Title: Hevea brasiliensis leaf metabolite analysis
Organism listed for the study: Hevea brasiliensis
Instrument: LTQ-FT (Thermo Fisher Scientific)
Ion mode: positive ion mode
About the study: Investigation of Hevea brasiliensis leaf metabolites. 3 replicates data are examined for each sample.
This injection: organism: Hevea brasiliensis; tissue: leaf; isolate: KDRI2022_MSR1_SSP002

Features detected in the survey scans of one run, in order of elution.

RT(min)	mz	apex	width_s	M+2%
14.82	205.073	7.2e3	13	-
14.82	631.235	2.8e3	24	-
14.86	338.082	1.9e4	22	-
14.86	878.370	1.5e4	19	-
14.86	288.101	8.0e3	19	-
14.86	305.142	5.5e3	37	-
14.86	596.162	4.9e3	17	-
14.86	289.585	4.6e3	15	-
14.89	559.189	2.3e4	15	-
14.89	580.175	2.3e4	19	-
14.89	517.211	1.7e4	15	-
14.89	318.875	1.3e4	11	-
14.89	204.086	1.1e4	7	-
14.89	884.834	1.0e4	9	-
14.89	556.169	7.8e3	15	-
14.89	338.075	4.5e3	22	-
14.89	311.988	4.3e3	136	-
14.89	878.351	3.4e3	13	-
14.93	1008.405	1.8e4	11	-
14.93	753.310	1.5e4	9	-
14.93	380.650	1.4e4	11	-
14.93	786.290	1.4e4	13	-
14.93	325.113	1.3e4	13	-
14.93	884.799	1.3e4	11	-
14.93	287.601	1.3e4	13	-
14.93	319.124	1.3e4	11	-
14.93	563.194	1.1e4	15	-
14.93	258.597	9.4e3	11	-
14.93	639.741	9.4e3	11	-
14.93	318.870	9.2e3	11	-
14.93	319.116	8.9e3	11	-
14.93	629.730	7.5e3	11	-
14.93	653.176	7.5e3	17	-
14.93	579.183	7.2e3	19	-
14.93	380.654	6.9e3	11	-
14.93	311.120	6.6e3	15	-
14.93	515.189	6.1e3	13	-
14.93	856.388	5.9e3	15	-
14.93	575.159	5.8e3	13	-
14.93	504.268	4.8e3	20	-
14.93	405.447	4.6e3	58	-
14.93	257.095	4.2e3	13	-
14.93	258.594	2.8e3	15	-
14.97	380.639	1.5e4	11	-
14.97	318.873	1.5e4	11	-
14.97	512.227	1.4e4	13	-
14.97	382.651	1.3e4	13	-
14.97	267.086	1.1e4	15	-
14.97	380.646	9.8e3	9	-
14.97	569.142	8.8e3	17	-
14.97	311.115	8.5e3	13	-
14.97	271.093	8.0e3	15	-
14.97	410.154	6.7e3	11	-
14.97	585.164	6.5e3	15	-
14.97	405.208	5.6e3	35	-
14.97	248.111	5.4e3	17	-
14.97	204.084	5.1e3	9	-
14.97	405.204	4.4e3	17	-
14.97	878.318	4.0e3	17	-
14.97	539.164	3.7e3	11	-
15.00	248.113	1.5e4	13	-
15.00	826.278	8.8e3	15	-
15.00	287.594	8.2e3	17	-
15.00	258.600	7.7e3	13	-
15.00	287.597	5.7e3	19	-
15.00	248.109	4.6e3	11	-
15.00	810.942	4.2e3	83	-
15.00	609.305	3.5e3	56	-
15.00	559.169	3.5e3	15	-
15.04	579.149	1.7e4	17	-
15.04	647.159	1.3e4	19	-
15.04	540.612	8.8e3	20	-
15.04	249.206	8.3e3	86	-
15.07	304.641	8.9e3	25	-
15.07	373.092	8.0e3	22	-
15.07	378.071	4.4e3	9	-
15.07	267.082	4.0e3	18	-
15.07	821.391	3.4e3	15	-
15.07	332.058	3.2e3	22	-
15.11	305.114	2.1e4	9	-
15.11	305.118	1.2e4	9	-
15.11	913.395	9.0e3	9	-
15.11	300.159	5.5e3	9	-
15.11	539.621	5.1e3	7	-
15.11	266.233	4.8e3	7	-
15.11	236.180	3.7e3	45	-
15.11	843.439	3.6e3	9	-
15.13	311.995	1.1e4	17	-
15.13	540.947	6.2e3	55	-
15.13	1124.649	5.5e3	72	-
15.13	305.136	5.2e3	34	-
15.16	843.456	6.2e3	15	-
15.19	381.036	7.8e3	25	-
15.22	429.137	2.1e4	9	-
15.22	432.148	2.1e4	8	-
15.22	379.039	1.8e4	19	-
15.22	271.188	1.5e4	57	-
15.22	320.134	1.1e4	7	-
15.22	236.184	1.1e4	15	-
15.22	470.357	6.2e3	35	-
15.22	429.124	5.8e3	9	-
15.22	382.029	4.7e3	35	-
15.22	424.169	3.9e3	12	-
15.22	324.207	3.3e3	35	-
15.22	429.132	2.8e3	7	-
15.22	342.108	2.7e3	7	-
15.25	491.336	6.4e3	52	-
15.25	309.004	4.9e3	15	-
15.25	570.325	4.3e3	38	-
15.28	610.275	1.3e4	352	-
15.28	342.116	7.9e3	13	-
15.28	1123.648	6.1e3	82	-
15.28	818.915	3.5e3	23	-
15.38	311.995	9.9e3	10	-
15.38	425.106	5.1e3	10	-
15.38	405.459	4.1e3	8	-
15.45	236.184	9.7e3	18	-
15.49	553.931	5.7e3	21	-
15.49	570.827	3.0e3	23	-
15.52	379.039	1.6e4	29	-
15.52	469.354	1.6e4	58	-
15.52	553.262	1.0e4	54	-
15.52	304.641	8.5e3	27	-
15.52	405.208	4.8e3	29	-
15.52	405.459	4.6e3	25	-
15.52	311.001	4.6e3	16	-
15.52	626.279	3.8e3	42	-
15.52	415.449	3.3e3	15	-
15.55	304.634	6.1e3	36	-
15.55	266.233	4.5e3	55	-
15.55	811.903	4.1e3	35	-
15.55	821.893	3.3e3	41	-
15.55	822.910	2.8e3	10	-
15.63	415.198	3.1e3	11	-
15.66	467.114	7.7e3	10	-
15.66	298.189	3.3e3	11	-
15.70	399.116	1.8e4	10	-
15.70	461.097	1.6e4	8	-
15.70	394.160	9.5e3	10	-
15.70	775.265	8.6e3	6	-
15.70	529.084	6.1e3	12	-
15.73	399.122	1.3e4	10	-
15.73	399.132	4.5e3	10	-
15.77	432.148	4.8e3	12	-
15.77	405.208	4.2e3	15	-
15.77	541.282	3.2e3	27	-
15.80	208.039	4.5e3	64	-
15.80	305.136	4.1e3	12	-
15.80	817.990	3.2e3	60	-
15.80	203.096	3.1e3	27	-
15.80	272.191	3.1e3	35	-
15.80	821.362	2.8e3	66	-
15.83	815.993	3.2e3	54	-
15.87	271.189	7.3e3	6	-
15.87	405.208	3.8e3	22	-
15.87	553.929	3.1e3	20	-
15.90	311.001	4.9e3	21	-
15.97	632.267	3.1e3	56	-
16.01	405.458	3.4e3	19	-
16.01	229.141	2.9e3	13	-
16.04	320.134	5.9e3	9	-
16.04	325.082	5.6e3	9	-
16.04	387.060	4.9e3	9	-
16.08	377.042	2.3e4	20	-
16.13	379.039	1.7e4	17	-
16.13	304.635	6.8e3	17	-
16.13	491.336	6.4e3	19	-
16.13	311.001	4.4e3	23	-
16.13	382.029	4.1e3	21	-
16.16	816.986	9.6e3	33	-
16.16	553.930	4.6e3	33	-
16.16	812.992	3.5e3	52	-
16.16	816.970	3.0e3	23	-
16.19	271.188	1.4e4	22	-
16.19	814.989	9.7e3	48	-
16.19	379.155	4.7e3	10	-
16.19	266.233	3.8e3	22	-
16.22	469.354	1.6e4	21	-
16.22	309.004	5.6e3	31	-
16.22	818.984	4.3e3	31	-
16.22	612.290	3.6e3	21	-
16.22	821.391	3.4e3	29	-
16.22	391.284	2.7e3	7	-
16.26	429.137	1.3e4	5	-
16.26	424.181	9.6e3	8	-
16.26	304.641	9.4e3	39	-
16.26	309.994	8.3e3	29	-
16.26	305.136	4.9e3	33	-
16.26	236.180	4.0e3	21	-
16.29	379.158	2.2e4	8	-
16.29	783.290	1.8e4	8	-
16.29	238.084	1.7e4	8	-
16.29	726.305	1.6e4	8	-
16.29	793.266	1.6e4	8	-
16.29	445.129	1.5e4	10	-
16.29	311.995	1.4e4	97	-
16.29	507.100	1.1e4	8	-
16.29	439.099	8.0e3	8	-
16.29	238.080	7.9e3	10	-
16.29	491.336	7.6e3	36	-
16.29	305.142	6.6e3	53	-
16.29	987.995	6.6e3	10	-
16.29	439.108	6.5e3	13	-
16.29	963.435	6.5e3	10	-
16.29	238.082	5.8e3	10	-
16.29	513.117	5.1e3	10	-
16.29	1120.731	4.7e3	31	-
16.29	399.125	4.1e3	18	-
16.29	986.419	4.0e3	12	-
16.29	551.352	3.8e3	17	-
16.32	679.254	1.3e4	6	-
16.32	701.235	1.1e4	8	-
16.32	611.315	1.1e4	10	-
16.32	348.113	9.5e3	8	-
16.32	811.905	7.5e3	19	-
16.32	429.125	5.2e3	8	-
16.36	520.239	2.0e4	10	-
16.36	843.409	3.8e3	20	-
16.36	203.425	2.8e3	8	-
16.36	520.221	2.8e3	10	-
16.39	303.112	1.8e4	14	-
16.39	325.101	1.7e4	10	-
16.39	303.116	1.1e4	14	-
16.39	843.438	4.1e3	21	-
16.39	325.094	3.5e3	14	-
16.42	843.456	1.5e4	9	-
16.42	304.634	7.1e3	47	-
16.42	405.459	4.7e3	27	-
16.45	379.039	1.8e4	41	38
16.45	304.641	9.6e3	30	-
16.45	405.207	5.4e3	38	-
16.45	492.339	3.1e3	106	-
16.48	540.947	6.8e3	49	-
16.52	533.039	1.5e4	10	-
16.52	492.012	1.5e4	10	-
16.52	430.065	1.1e4	8	-
16.52	457.002	8.4e3	10	-
16.58	452.176	2.3e4	10	-
16.58	539.195	1.1e4	10	-
16.58	534.239	9.3e3	10	-
16.58	457.118	5.0e3	12	-
16.58	452.163	3.6e3	8	-
16.66	208.039	4.2e3	18	-
16.69	405.458	4.1e3	12	-
16.69	382.029	3.9e3	12	-
16.69	391.285	3.0e3	29	-
16.72	1124.648	4.0e3	20	-
16.72	570.827	3.8e3	55	-
16.75	266.233	5.1e3	52	-
16.82	381.036	6.9e3	25	-
16.82	208.039	5.1e3	12	-
16.82	405.208	4.7e3	25	-
16.86	867.215	1.4e4	11	-
16.86	867.199	5.4e3	9	-
16.86	889.197	5.2e3	9	-
16.86	867.164	4.4e3	9	-
16.93	457.130	7.0e3	8	-
16.97	208.039	5.4e3	21	-
16.97	249.206	5.3e3	8	-
17.00	452.176	1.8e4	8	-
17.00	309.004	5.7e3	71	70
17.00	812.420	5.1e3	33	-
17.00	457.118	4.2e3	10	-
17.03	457.132	2.0e4	8	-
17.03	379.039	1.9e4	35	-
17.03	405.208	5.2e3	27	-
17.03	397.182	4.5e3	8	-
17.03	405.196	4.0e3	29	-
17.03	812.993	3.9e3	69	-
17.03	405.447	3.7e3	44	-
17.03	553.929	3.3e3	31	-
17.03	832.398	2.7e3	31	-
17.07	304.634	7.1e3	37	-
17.10	553.261	1.2e4	52	-
17.10	816.986	1.1e4	69	-
17.17	404.153	7.4e3	7	-
17.17	818.968	2.8e3	25	-
17.21	236.184	1.0e4	12	-
17.21	818.984	6.4e3	64	-
17.21	816.942	3.0e3	67	-
17.25	815.993	3.9e3	60	-
17.25	635.297	2.7e3	35	-
17.28	311.001	4.1e3	19	-
17.28	272.191	2.7e3	114	-
17.34	208.039	5.0e3	10	-
17.34	324.207	3.1e3	37	-
17.45	305.136	4.9e3	18	-
17.45	625.266	2.7e3	18	-
17.48	487.142	1.3e4	10	-
17.48	814.989	1.1e4	73	-
17.48	249.206	8.7e3	35	-
17.48	203.096	3.1e3	19	-
17.48	818.915	2.8e3	95	-
17.51	236.184	1.1e4	25	-
17.51	405.208	6.2e3	33	-
17.51	405.459	5.3e3	17	-
17.51	266.233	5.1e3	27	-
17.51	208.039	5.1e3	69	-
17.51	541.282	4.8e3	40	-
17.51	311.001	4.7e3	19	-
17.51	415.198	3.8e3	15	-
17.55	304.641	9.2e3	69	-
17.55	383.131	6.9e3	9	-
17.55	305.136	4.7e3	15	-
17.59	384.114	6.7e3	7	-
17.62	609.304	3.2e3	47	-
17.66	384.105	5.8e3	8	-
17.76	425.106	7.6e3	10	-
17.76	420.150	6.9e3	10	-
17.76	309.004	4.8e3	12	-
17.76	382.029	4.4e3	15	-
17.76	385.113	4.2e3	10	-
17.76	405.459	4.0e3	19	-
17.76	364.160	3.3e3	8	-
17.80	553.930	5.0e3	55	-
17.80	405.447	3.5e3	10	-
17.83	540.947	9.1e3	34	-
17.83	392.099	5.9e3	8	-
17.83	822.410	5.4e3	129	-
17.83	832.398	2.8e3	33	-
17.87	610.212	5.0e3	140	-
17.90	381.036	6.6e3	13	-
17.90	491.336	6.1e3	58	-
17.90	843.455	6.1e3	15	-
17.94	469.354	1.8e4	92	-
17.97	304.641	9.1e3	33	-
18.07	465.097	7.6e3	7	-
18.07	249.206	7.0e3	18	-
18.07	382.029	5.6e3	32	-
18.07	405.208	5.3e3	34	-
18.07	595.145	4.3e3	9	-
18.07	579.270	3.2e3	43	-
18.07	298.189	2.9e3	12	-
18.10	304.634	7.9e3	62	-
18.10	491.336	7.9e3	29	-
18.10	405.459	4.5e3	28	-
18.10	562.342	4.1e3	48	-
18.10	821.863	3.4e3	34	-
18.10	405.454	3.3e3	25	-
18.10	359.744	3.2e3	14	-
18.10	203.096	3.1e3	24	-
18.10	229.141	2.9e3	29	-
18.10	324.207	2.8e3	52	-
18.13	397.107	2.2e4	11	-
18.13	355.100	2.1e4	5	-
18.13	392.145	1.9e4	11	-
18.13	248.068	1.9e4	10	-
18.13	394.102	1.9e4	7	-
18.13	771.233	1.7e4	7	-
18.13	581.163	1.2e4	7	-
18.13	527.069	9.4e3	10	-
18.13	787.197	7.4e3	10	-
18.13	248.066	5.6e3	9	-
18.13	419.093	5.6e3	10	-
18.13	459.067	5.3e3	13	-
18.13	266.233	5.2e3	38	-
18.13	311.001	4.9e3	28	-
18.13	375.119	4.0e3	10	-
18.16	375.129	2.1e4	8	-
18.16	397.117	7.8e3	10	-
18.16	248.064	7.6e3	11	-
18.16	459.076	7.0e3	13	-
18.16	475.053	5.2e3	10	-
18.16	355.091	4.6e3	10	-
18.20	271.188	1.6e4	60	-
18.20	304.641	1.1e4	19	-
18.20	413.142	7.4e3	10	-
18.20	405.196	5.1e3	57	-
18.20	415.449	4.7e3	36	-
18.20	391.285	3.9e3	75	-
18.23	309.004	5.6e3	20	-
18.26	553.930	3.6e3	26	-
18.26	818.413	3.6e3	36	-
18.30	249.206	8.4e3	21	-
18.30	470.357	6.5e3	28	-
18.30	612.209	5.6e3	15	-
18.30	305.136	5.5e3	32	-
18.30	405.459	4.9e3	15	-
18.30	1101.616	2.7e3	37	-
18.33	553.596	1.2e4	19	-
18.33	304.635	7.5e3	10	-
18.33	405.208	6.3e3	38	-
18.33	570.325	5.2e3	99	-
18.33	812.422	4.1e3	21	-
18.33	811.877	3.3e3	72	-
18.36	304.641	9.4e3	28	-
18.36	236.180	4.6e3	74	-
18.40	541.282	3.6e3	37	-
18.42	311.001	3.8e3	20	-
18.45	314.181	2.2e4	7	-
18.45	319.129	1.6e4	12	-
18.45	319.134	1.3e4	10	-
18.45	553.310	5.0e3	7	-
18.45	314.174	4.9e3	8	-
18.48	843.440	2.9e3	37	-
18.51	364.160	3.9e3	7	-
18.51	369.116	2.7e3	7	-
18.54	379.038	1.5e4	9	-
18.54	311.995	1.0e4	12	-
18.56	746.236	1.1e4	9	-
